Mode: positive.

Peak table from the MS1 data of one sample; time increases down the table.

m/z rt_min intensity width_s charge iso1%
398.356 16.00 4.6e1 4 - -
625.647 16.00 3.9e1 6 - -
593.557 16.01 1.1e2 7 - -
514.420 16.01 8.3e1 6 - -
481.333 16.01 5.4e1 8 - -
744.565 16.01 4.7e1 7 - -
688.515 16.01 4.3e1 10 - -
381.321 16.01 4.2e1 4 - -
493.436 16.02 1.3e2 13 - -
632.589 16.02 1.2e2 9 - -
636.627 16.02 1.2e2 16 - -
453.393 16.02 1.2e2 8 - -
478.416 16.02 1.1e2 15 - -
599.497 16.02 1.1e2 5 - -
642.543 16.02 1.1e2 6 - -
610.614 16.02 1.0e2 11 - -
419.331 16.02 8.8e1 4 - -
641.541 16.02 8.3e1 7 - -
676.649 16.02 7.1e1 5 - -
583.471 16.02 7.0e1 3 - -
273.165 16.02 6.9e1 12 - -
393.316 16.02 6.4e1 4 - -
525.391 16.02 6.2e1 3 - -
472.377 16.02 6.2e1 7 - -
652.664 16.02 6.1e1 5 - -
542.552 16.02 5.9e1 5 - -
513.515 16.02 5.8e1 16 - -
413.271 16.02 4.8e1 4 - -
649.521 16.02 4.7e1 4 - -
616.565 16.02 1.2e2 5 - -
582.581 16.02 1.1e2 19 - -
466.408 16.02 1.1e2 3 - -
407.330 16.02 8.8e1 19 - -
619.587 16.02 8.5e1 6 - -
394.336 16.02 6.5e1 3 - -
567.457 16.02 6.3e1 5 - -
514.525 16.02 5.9e1 3 - -
507.453 16.03 1.5e2 33 - -
491.415 16.03 1.3e2 10 - -
558.487 16.03 1.3e2 5 - -
